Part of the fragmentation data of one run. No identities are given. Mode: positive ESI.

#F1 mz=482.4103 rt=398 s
mz,intensity
117.0921,11
133.0851,21
177.1112,27
221.1353,13
265.1590,10
271.2590,16
283.1750,54
284.1840,19
465.3794,100
466.3792,39

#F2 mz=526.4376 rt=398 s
mz,intensity
133.0851,27
177.1125,22
243.1432,12
315.2875,14
327.1975,37
328.2091,11
509.4043,100
510.4072,57
511.4034,15
526.4307,98

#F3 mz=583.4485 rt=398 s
mz,intensity
133.0857,100
177.1116,95
213.2210,27
221.1378,49
257.2459,41
258.2483,23
283.2609,26
301.2745,19
415.2555,38
583.4443,92

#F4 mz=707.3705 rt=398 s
mz,intensity
142.9389,5
283.2621,16
365.1337,11
587.4128,36
588.4130,11
607.4325,5
627.4736,13
698.4358,6
703.5378,6
707.3612,100

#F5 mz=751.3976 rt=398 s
mz,intensity
283.2614,14
631.4391,40
632.4424,6
633.4423,6
649.4471,10
650.4476,14
651.4545,11
747.5621,14
748.5725,7
751.3885,100

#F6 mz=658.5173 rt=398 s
mz,intensity
133.0838,7
177.1105,5
277.0907,4
283.2597,8
315.2853,5
459.2751,9
561.3952,5
641.4850,22
642.4915,6
658.5084,100

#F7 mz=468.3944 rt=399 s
mz,intensity
133.0847,30
177.1122,16
213.2199,7
257.2466,10
283.1739,32
301.2720,10
362.2236,7
451.3618,100
452.3656,32
468.3892,23

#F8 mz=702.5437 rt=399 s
mz,intensity
133.0877,5
177.1099,7
283.2621,11
503.2986,9
605.4230,74
606.4280,20
685.5106,19
686.5038,11
700.0894,7
702.5362,100

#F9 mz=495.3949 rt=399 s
mz,intensity
117.0889,15
133.0857,100
177.1109,54
213.2197,15
221.1369,53
257.2462,67
301.2707,22
327.2009,61
451.3629,17
495.3884,46

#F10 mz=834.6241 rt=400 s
mz,intensity
283.2618,25
525.2734,5
737.4982,37
738.5057,21
817.5867,13
827.0387,5
827.5314,4
829.5085,4
830.0146,5
834.6153,100

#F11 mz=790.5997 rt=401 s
mz,intensity
133.0856,5
177.1102,5
283.2623,14
693.4774,14
694.4785,5
773.5672,16
774.5628,6
783.0162,6
785.4869,4
790.5883,100

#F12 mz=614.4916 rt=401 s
mz,intensity
133.0848,22
177.1103,32
221.1389,15
231.1942,10
283.2605,18
309.1869,10
415.2556,18
597.4550,100
598.4596,25
599.4624,11

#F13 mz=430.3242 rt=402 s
mz,intensity
111.0700,15
133.0830,17
155.1007,12
185.1310,12
210.1133,13
241.1599,11
254.1335,26
256.8092,11
428.2744,12
430.3222,100

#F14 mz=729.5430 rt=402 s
mz,intensity
133.0839,36
177.1105,39
219.1250,18
283.2618,100
284.2658,26
315.2864,21
525.2777,17
719.9458,32
726.7968,19
729.5333,43

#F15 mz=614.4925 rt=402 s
mz,intensity
133.0870,37
177.1122,17
221.1381,17
283.2626,73
315.2919,14
415.2516,24
416.2607,15
597.4548,100
598.4587,40
612.0213,20

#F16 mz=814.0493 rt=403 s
mz,intensity
113.0561,9
133.0854,24
283.1764,10
283.2603,100
284.2649,16
437.2412,10
481.2612,7
613.3361,7
811.5209,13
814.0379,64

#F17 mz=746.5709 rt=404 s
mz,intensity
133.0855,6
177.1114,7
283.2617,28
284.2657,5
729.5347,15
730.4730,6
738.9873,9
739.4846,9
741.9577,8
746.5635,100

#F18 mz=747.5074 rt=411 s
mz,intensity
133.0860,14
177.1112,6
283.2628,100
284.2670,39
525.2960,6
738.9830,13
739.4883,6
741.4612,6
741.9625,8
747.4979,85

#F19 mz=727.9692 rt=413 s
mz,intensity
133.0847,10
283.2616,100
284.2649,18
285.2671,7
331.1726,5
716.9691,8
717.4712,15
719.4406,8
725.4845,50
725.9866,36

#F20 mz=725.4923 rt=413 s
mz,intensity
133.0849,12
177.1109,11
283.2618,100
284.2636,18
481.2633,7
716.9728,21
717.4708,12
719.4548,10
719.9506,6
725.4858,84

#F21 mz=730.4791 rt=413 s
mz,intensity
133.0858,9
177.1145,5
283.2629,100
284.2653,23
719.4489,8
726.9852,7
727.4340,11
727.9603,59
728.4627,41
728.9658,22

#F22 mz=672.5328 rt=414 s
mz,intensity
115.1107,10
133.0849,16
173.1517,28
175.1286,9
231.1953,18
283.2610,52
284.2682,12
309.2788,8
655.4987,17
672.5236,100

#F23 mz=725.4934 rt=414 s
mz,intensity
133.0856,10
177.1108,7
243.1231,4
283.2621,100
284.2670,20
349.1802,6
716.9705,20
717.4688,4
719.9540,6
725.4855,53

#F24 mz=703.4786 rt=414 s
mz,intensity
133.0845,23
283.2624,100
284.2647,29
694.9542,10
695.4595,9
695.9579,7
697.4301,8
697.9436,8
698.4453,7
703.4720,71

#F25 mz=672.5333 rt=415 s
mz,intensity
115.1101,11
117.0884,6
173.1524,36
231.1940,20
283.2616,46
284.2643,14
289.2361,14
655.4960,23
656.4989,7
672.5273,100

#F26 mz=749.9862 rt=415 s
mz,intensity
133.0849,8
283.2625,100
284.2651,21
738.9782,6
739.4865,6
746.5615,10
747.4996,40
747.5618,9
747.9996,31
749.9758,50

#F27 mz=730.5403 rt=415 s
mz,intensity
133.0840,11
255.2301,34
283.2621,100
284.2659,16
719.4501,11
719.9517,12
720.4523,8
727.9581,16
728.4632,10
730.5309,41

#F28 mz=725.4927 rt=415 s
mz,intensity
133.0847,8
177.1091,8
255.2306,14
283.2612,100
284.2643,14
311.2966,6
716.9689,8
717.4737,9
719.4435,7
725.4861,61

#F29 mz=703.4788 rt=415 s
mz,intensity
133.0854,18
177.1124,10
283.2624,100
284.2618,22
285.2642,9
694.9548,20
695.4600,15
697.4391,8
697.9409,7
703.4702,70

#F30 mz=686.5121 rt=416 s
mz,intensity
255.2314,52
283.2621,100
284.2648,26
287.1482,9
669.4749,12
675.4151,11
675.9193,11
683.9384,11
684.4333,9
686.5034,41

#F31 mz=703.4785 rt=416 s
mz,intensity
133.0853,27
283.2621,100
284.2646,22
365.1323,9
694.9634,9
695.4597,14
695.9492,13
696.4651,8
697.9301,8
703.4707,71

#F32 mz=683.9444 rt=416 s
mz,intensity
133.0846,19
255.2298,57
256.2329,9
283.2622,100
284.2630,26
672.9460,8
675.4160,9
681.4608,42
681.9631,17
683.9355,52

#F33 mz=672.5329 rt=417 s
mz,intensity
115.1101,17
173.1535,60
175.1289,19
231.1933,47
255.2299,30
283.2607,100
284.2649,26
289.2349,24
347.2780,26
655.4965,38

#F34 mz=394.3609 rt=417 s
mz,intensity
107.0690,6
125.0980,9
133.0860,24
151.0929,9
177.1099,11
195.1210,100
196.1264,8
377.3232,66
378.3264,22
379.3205,6

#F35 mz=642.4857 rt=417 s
mz,intensity
133.0852,12
177.1124,15
255.2304,100
256.2337,16
283.1732,11
283.2602,57
284.2695,20
287.1486,12
625.4494,17
642.4785,63

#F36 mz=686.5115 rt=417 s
mz,intensity
133.0838,25
177.1103,13
255.2294,38
283.2614,100
284.2639,24
675.4210,18
675.9226,15
683.9302,11
684.4302,18
686.5028,21

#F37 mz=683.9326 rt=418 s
mz,intensity
133.0862,21
255.2308,17
283.2626,100
284.2639,19
311.2893,12
672.9415,14
673.4515,12
681.4573,50
681.9608,24
683.9374,56

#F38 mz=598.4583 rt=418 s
mz,intensity
133.0840,21
177.1142,13
255.2301,100
256.2357,18
283.2653,30
284.2649,18
309.2746,10
528.2823,9
581.4247,22
598.4554,47

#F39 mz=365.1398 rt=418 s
mz,intensity
117.0939,6
142.9347,6
151.0963,6
156.8889,6
225.1754,8
243.0965,6
251.0464,11
285.1248,9
339.1729,6
365.1355,100

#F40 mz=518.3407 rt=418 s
mz,intensity
177.0874,13
239.1480,12
281.2423,10
283.2589,15
287.1396,10
421.3496,100
422.3549,11
423.3639,15
438.3807,22
439.3828,10

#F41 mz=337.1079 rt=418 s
mz,intensity
123.0761,7
149.1337,8
181.1438,9
206.1209,7
225.0560,8
249.0438,8
294.2031,8
299.1617,8
335.2567,9
337.1033,100

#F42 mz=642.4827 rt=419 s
mz,intensity
177.1118,17
199.0973,14
255.2307,43
256.2295,14
283.2619,100
284.2690,17
375.2020,17
419.2112,14
631.8931,23
640.4225,16

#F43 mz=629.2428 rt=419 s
mz,intensity
133.0836,17
163.0725,18
164.0759,14
221.1355,15
283.2624,30
284.2642,12
316.1854,12
344.8894,12
627.3776,14
629.2355,100

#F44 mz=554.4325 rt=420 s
mz,intensity
133.0872,19
255.2290,100
256.2356,16
281.0506,13
282.1272,14
283.2592,15
283.2949,14
387.3093,15
537.3961,26
554.4256,38

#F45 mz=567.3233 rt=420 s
mz,intensity
177.1097,7
221.1433,8
283.2635,10
309.1859,11
371.2232,18
487.3594,100
488.3611,45
489.3595,8
553.4285,25
565.3785,8

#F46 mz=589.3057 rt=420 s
mz,intensity
131.0648,6
142.9377,9
239.0881,7
283.2607,10
284.2614,7
311.2926,9
469.3463,12
485.3622,6
587.4543,7
589.2971,100

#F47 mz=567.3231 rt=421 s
mz,intensity
119.0837,9
133.0855,17
161.1130,11
177.1062,14
283.2632,11
371.2270,22
487.3578,100
487.4509,12
488.3652,62
553.4284,50

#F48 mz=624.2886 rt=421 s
mz,intensity
105.0324,25
161.1231,11
163.0747,100
164.0790,13
221.1156,24
222.1217,10
283.2678,22
284.2637,12
311.2975,11
429.3649,11

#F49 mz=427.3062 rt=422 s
mz,intensity
133.0822,7
199.1449,7
227.0976,6
260.8360,7
271.1467,6
283.2310,7
289.0998,6
347.3177,11
411.3027,6
427.3019,100

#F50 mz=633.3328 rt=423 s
mz,intensity
133.0857,17
142.9400,9
177.1114,12
283.2603,15
311.2946,10
513.3759,12
623.4357,17
625.9183,10
631.4455,17
633.3243,100

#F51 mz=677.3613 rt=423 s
mz,intensity
133.0876,7
283.2628,9
311.2949,9
365.1367,10
557.4037,21
558.4032,19
576.4138,7
675.4077,9
675.4640,14
677.3516,100

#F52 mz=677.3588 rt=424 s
mz,intensity
283.2592,9
311.2933,10
337.1031,10
365.1375,9
366.1383,5
557.4072,17
558.4025,13
597.4509,6
675.4713,9
677.3501,100

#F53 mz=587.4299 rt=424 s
mz,intensity
102.0681,13
133.0840,19
146.0967,9
166.0896,10
243.1214,8
283.2616,16
509.3974,12
578.9030,25
583.7021,12
587.4223,100

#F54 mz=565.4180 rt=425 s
mz,intensity
117.0875,5
133.0882,5
556.8987,17
557.3997,12
557.8931,5
559.3663,7
559.8857,5
563.3503,5
563.9004,5
565.4112,100

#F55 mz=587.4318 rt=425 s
mz,intensity
133.0838,18
311.2932,14
409.3435,10
536.3923,13
578.9133,12
579.4010,13
579.9117,19
583.0236,12
585.4404,16
587.4233,100

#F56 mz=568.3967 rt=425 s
mz,intensity
102.0650,19
133.0849,40
556.8989,43
557.3994,25
557.8996,23
559.3705,23
565.4088,81
565.9103,100
566.4124,35
568.3917,75

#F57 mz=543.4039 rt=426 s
mz,intensity
133.0871,8
295.6851,5
329.2986,5
494.8316,6
534.8833,43
535.3874,22
535.8804,7
537.3598,16
537.8640,11
543.3964,100

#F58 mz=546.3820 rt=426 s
mz,intensity
525.2812,12
534.8817,53
535.3828,34
535.8891,17
537.3597,26
537.8573,12
543.3962,87
543.8957,100
544.3948,49
546.3793,59

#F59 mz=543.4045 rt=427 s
mz,intensity
102.0540,26
113.1371,28
166.0921,27
283.2647,29
382.2631,32
534.8835,100
535.3870,50
536.3864,36
537.8549,30
540.9020,25

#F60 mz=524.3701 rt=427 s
mz,intensity
133.0851,27
177.1117,20
512.8695,73
513.3746,88
513.8713,27
515.3492,62
515.8514,34
521.3821,100
521.8848,94
522.3820,44

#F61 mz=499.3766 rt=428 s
mz,intensity
133.0841,20
285.2743,16
490.8551,85
491.3589,47
491.8578,23
492.3539,13
493.3348,30
493.8348,30
497.3546,17
499.3716,100

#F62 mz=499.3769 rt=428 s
mz,intensity
133.0855,10
285.2790,6
392.7439,7
482.3476,7
490.8571,92
491.3583,40
491.8585,17
493.3343,22
493.8350,15
499.3703,100

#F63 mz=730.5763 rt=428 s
mz,intensity
173.1522,23
177.1077,12
231.1941,16
283.2600,29
289.2349,10
311.2945,27
427.2112,9
713.5421,9
714.5526,9
730.5678,100

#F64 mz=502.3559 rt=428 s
mz,intensity
133.0865,17
490.8572,63
491.3571,96
491.8580,17
493.3379,68
493.8337,40
499.3691,100
499.8710,80
500.3744,26
502.3487,54

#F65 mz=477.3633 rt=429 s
mz,intensity
285.2773,8
362.2222,10
370.7365,9
373.2127,8
468.8444,100
469.3466,45
469.8465,17
471.3206,35
471.8254,18
477.3562,54

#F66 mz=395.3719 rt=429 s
mz,intensity
105.0709,100
117.0704,53
145.0998,68
147.1159,57
159.1142,86
161.1351,48
163.1452,57
199.1526,70
288.2725,61
301.2827,58

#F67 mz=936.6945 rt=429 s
mz,intensity
283.2635,4
311.2941,15
312.2950,5
375.2022,4
898.5396,4
919.6444,8
929.6135,5
930.6100,3
932.0699,4
936.6829,100

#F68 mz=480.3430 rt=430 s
mz,intensity
133.0856,26
468.8440,85
469.3449,51
469.8437,35
471.3237,100
471.8230,87
477.3559,59
477.8605,54
478.3620,19
480.3375,46

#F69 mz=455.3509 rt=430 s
mz,intensity
133.0840,10
340.2082,18
348.7183,13
351.2030,11
446.8320,100
447.3314,61
447.8305,21
449.3085,80
449.8079,39
455.3467,59

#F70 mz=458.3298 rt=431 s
mz,intensity
133.0839,24
351.1983,21
351.7031,21
446.8312,38
447.3313,52
448.3322,21
449.3098,100
449.8065,45
450.3145,20
458.3237,66

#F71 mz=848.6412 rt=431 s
mz,intensity
133.0858,4
171.1384,3
311.2946,16
831.6013,13
832.6091,6
841.0533,7
841.5707,4
842.5690,4
843.5281,3
848.6295,100

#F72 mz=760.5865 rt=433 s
mz,intensity
133.0837,9
265.1626,3
311.2955,8
743.5545,18
744.5525,8
745.5463,3
753.0073,6
753.9979,5
755.4775,4
760.5783,100

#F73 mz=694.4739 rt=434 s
mz,intensity
133.0855,9
177.1126,12
283.2612,100
284.2651,20
311.2922,52
691.4426,27
691.7757,45
692.1151,10
692.4669,20
694.4660,91

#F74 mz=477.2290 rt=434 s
mz,intensity
102.0661,5
103.0507,5
133.0915,5
200.1732,5
211.1551,5
219.1305,5
266.1060,5
281.2473,10
438.3412,8
477.2238,100

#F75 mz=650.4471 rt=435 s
mz,intensity
133.0861,7
283.2629,76
284.2640,15
311.2925,25
641.9355,4
642.4219,5
647.4247,5
647.7492,8
648.0864,9
650.4412,100

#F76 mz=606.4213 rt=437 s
mz,intensity
133.0856,6
283.2622,100
284.2648,23
285.2677,5
311.2922,6
597.8970,10
598.3978,11
600.3782,5
603.7228,4
606.4132,96

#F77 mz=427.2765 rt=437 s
mz,intensity
115.1166,10
133.0845,30
134.0866,9
151.0954,83
152.1016,12
313.1067,9
347.3175,100
348.3176,33
349.3215,9
425.3930,12

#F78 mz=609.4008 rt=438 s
mz,intensity
133.0853,9
283.2608,100
284.2657,22
311.2947,7
597.8972,12
598.4020,11
600.3715,5
606.4123,52
606.9144,43
607.4155,31

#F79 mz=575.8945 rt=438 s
mz,intensity
283.2618,100
284.2646,22
305.1588,5
311.2923,11
481.2645,6
568.3615,5
570.0172,6
573.3655,7
574.0359,7
574.3835,6

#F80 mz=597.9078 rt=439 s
mz,intensity
99.0445,12
133.0858,16
283.2620,100
284.2618,26
311.2937,47
312.2979,26
590.3922,11
594.8648,26
595.3739,15
596.3800,15

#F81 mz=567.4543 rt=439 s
mz,intensity
133.0853,11
177.1123,5
283.2613,100
284.2653,16
285.2742,4
311.2945,4
329.3010,6
371.2267,5
556.3476,5
564.8640,8

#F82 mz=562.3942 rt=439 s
mz,intensity
133.0853,5
283.2618,100
284.2645,19
285.2685,3
553.8721,29
554.3740,17
554.8782,6
556.3515,10
556.8531,6
562.3867,83

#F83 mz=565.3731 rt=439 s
mz,intensity
283.2617,100
284.2645,24
553.8735,13
554.3747,10
556.3511,11
556.8531,5
562.3868,31
562.8878,29
563.3889,16
565.3663,46

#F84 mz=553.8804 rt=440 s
mz,intensity
133.0848,9
263.1488,4
283.2617,100
284.2654,25
285.2677,3
311.2957,5
545.3577,5
550.8347,4
551.3358,5
553.8733,37

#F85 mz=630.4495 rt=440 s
mz,intensity
133.0845,20
283.2611,96
284.2657,20
311.2924,100
627.0672,20
627.3926,22
628.4254,17
628.4990,22
628.7301,14
628.9323,13

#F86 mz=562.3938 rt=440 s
mz,intensity
133.0848,4
283.2623,100
284.2639,23
311.2935,3
553.8743,23
554.3713,14
554.8778,4
556.3492,8
556.8514,5
562.3871,71

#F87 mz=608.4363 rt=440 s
mz,intensity
133.0843,7
177.1106,6
283.2612,100
284.2649,18
311.2933,13
599.9170,7
600.4182,11
600.9218,5
606.4105,11
608.4294,74

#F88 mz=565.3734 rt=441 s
mz,intensity
133.0835,9
283.2622,100
284.2648,20
553.8734,24
554.3736,16
554.8741,7
556.3536,14
562.3867,48
562.8878,41
563.3865,22

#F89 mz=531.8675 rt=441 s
mz,intensity
129.0536,2
177.1113,4
239.2327,3
283.2614,100
284.2642,16
285.2680,4
311.2885,3
523.3488,3
528.8187,4
529.3671,4

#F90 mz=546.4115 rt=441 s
mz,intensity
133.0855,11
144.0795,8
177.1129,10
283.2616,100
284.2646,41
285.2712,10
535.3427,8
543.3528,11
543.8546,9
546.4033,34

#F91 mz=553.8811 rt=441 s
mz,intensity
177.1124,7
243.1211,7
283.2621,100
284.2662,21
285.2615,12
311.2954,25
312.2938,9
542.8292,7
550.8382,14
551.3373,10

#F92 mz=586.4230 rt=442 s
mz,intensity
133.0859,14
221.1348,4
283.2627,100
284.2661,22
311.2932,16
577.9021,15
578.4061,10
580.3771,8
584.4691,6
586.4167,76

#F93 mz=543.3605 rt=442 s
mz,intensity
283.2614,100
284.2647,21
531.8632,10
532.3602,11
533.8780,10
534.3358,9
540.3755,20
540.4452,9
540.8724,14
543.3524,22

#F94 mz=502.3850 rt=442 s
mz,intensity
99.0445,5
133.0851,14
175.0956,5
177.1095,5
219.1248,6
283.1765,5
283.2619,100
284.2657,35
305.1561,5
502.3784,57

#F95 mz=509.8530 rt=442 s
mz,intensity
133.0865,5
239.2372,4
274.1441,4
283.2617,100
284.2653,27
285.2664,6
390.7301,4
429.2914,5
501.3294,6
509.8459,31

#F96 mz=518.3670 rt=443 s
mz,intensity
283.2628,100
284.2663,18
509.8459,33
510.3518,19
510.8518,11
511.8635,8
512.3245,21
512.3625,13
512.8347,6
518.3624,57

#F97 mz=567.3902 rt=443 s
mz,intensity
283.2624,100
284.2657,18
311.2938,8
555.8891,14
556.3879,11
556.8941,6
558.3694,11
564.4011,35
564.9037,34
565.4061,17

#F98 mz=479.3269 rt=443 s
mz,intensity
133.0855,4
219.1225,4
283.2618,100
284.2648,28
468.2966,15
468.8039,17
469.8011,4
476.2887,7
476.8098,8
477.3138,6

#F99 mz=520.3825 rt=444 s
mz,intensity
133.0846,6
283.2618,100
284.2654,21
511.8625,27
512.3642,15
512.8648,8
513.3678,4
514.3411,10
514.8414,6
520.3766,50

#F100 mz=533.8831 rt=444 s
mz,intensity
133.0857,5
283.2625,100
284.2651,24
311.2905,5
522.3234,5
530.8413,7
531.3447,7
531.8480,7
532.3113,5
533.8765,23

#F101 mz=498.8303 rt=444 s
mz,intensity
283.2629,100
284.2648,25
487.8307,16
489.8437,14
490.3159,13
490.8177,11
492.3308,12
496.4174,12
496.8510,11
498.8271,19

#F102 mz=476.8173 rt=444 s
mz,intensity
283.2619,100
284.2678,39
285.2704,11
465.8161,28
466.3160,16
468.2958,38
468.7937,18
474.3329,19
474.8290,27
476.8126,47

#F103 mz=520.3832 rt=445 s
mz,intensity
133.0857,4
283.2625,100
284.2648,22
511.8625,32
512.3640,15
512.8636,7
513.3664,3
514.3398,13
514.8427,11
520.3755,53

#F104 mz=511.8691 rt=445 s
mz,intensity
133.0857,5
274.1767,4
276.1541,3
283.2623,100
284.2650,22
285.2683,4
311.2924,3
503.8377,3
508.8256,4
511.8622,20

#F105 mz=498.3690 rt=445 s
mz,intensity
133.0833,3
283.2620,100
284.2647,22
285.2645,4
489.8502,28
490.3520,16
490.8520,7
492.3275,16
492.8295,12
498.3619,33

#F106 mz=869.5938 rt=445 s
mz,intensity
133.0855,10
283.2624,100
284.2638,16
311.2920,28
312.2971,10
349.1842,7
863.0658,7
863.5703,7
865.5406,6
869.5828,28

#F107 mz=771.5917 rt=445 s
mz,intensity
115.1104,25
173.1520,100
174.1566,18
175.1315,15
177.1108,12
231.1936,39
289.2386,23
311.2924,32
312.2992,16
771.5847,12

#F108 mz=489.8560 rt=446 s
mz,intensity
177.1106,3
221.1335,7
254.1358,2
283.2620,100
284.2652,21
285.2677,4
391.3508,4
478.2921,2
481.3360,5
489.8496,17

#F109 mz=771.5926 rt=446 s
mz,intensity
115.1109,42
117.0890,17
173.1530,100
174.1562,18
231.1940,58
232.1971,15
289.2338,24
311.2932,29
312.2941,19
347.2746,17

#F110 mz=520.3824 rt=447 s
mz,intensity
283.2608,100
284.2678,39
309.2764,12
311.2899,18
509.8388,12
511.8579,34
512.3275,21
512.3651,18
514.3362,25
520.3755,62

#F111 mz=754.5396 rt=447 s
mz,intensity
99.0453,4
133.0854,3
283.2625,100
284.2663,12
311.2923,18
351.9849,3
503.2415,4
737.5053,29
738.5087,12
754.5323,80

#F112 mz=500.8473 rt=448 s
mz,intensity
283.2613,100
284.2675,28
489.8545,51
490.3478,22
490.8067,13
492.3248,27
492.8318,29
493.3310,18
498.3667,25
498.8617,14

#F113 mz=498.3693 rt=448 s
mz,intensity
276.1557,16
283.2615,100
284.2636,41
489.8475,31
490.3043,18
490.3533,18
490.8516,14
492.3285,21
492.8331,17
496.4230,15

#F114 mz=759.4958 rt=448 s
mz,intensity
283.2630,5
284.2653,6
311.2938,13
312.2959,4
753.0013,5
753.5050,6
754.0005,5
755.4829,4
756.5422,5
759.4855,100

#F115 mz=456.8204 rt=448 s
mz,intensity
177.1121,7
276.1501,8
283.2626,100
284.2644,21
445.8215,9
446.3256,8
448.3013,26
448.7985,7
449.3074,7
454.3348,6

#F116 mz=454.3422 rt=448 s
mz,intensity
283.2610,100
284.2643,24
435.3715,18
445.8206,23
446.3280,22
446.8211,11
448.3000,53
448.8075,18
452.3895,11
454.3412,13

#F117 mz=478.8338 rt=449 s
mz,intensity
283.2610,100
284.2673,17
458.3724,13
467.8438,12
468.3353,17
468.8364,16
470.3143,21
471.3149,14
476.3430,13
478.8269,32

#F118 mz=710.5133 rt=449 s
mz,intensity
177.1111,15
283.2632,100
284.2644,16
311.2933,38
312.2989,15
333.2224,8
693.4788,51
694.4851,16
695.4853,13
710.5049,53

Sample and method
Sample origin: Homo sapiens
Acquired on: maXis
This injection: material: skin swab
Title: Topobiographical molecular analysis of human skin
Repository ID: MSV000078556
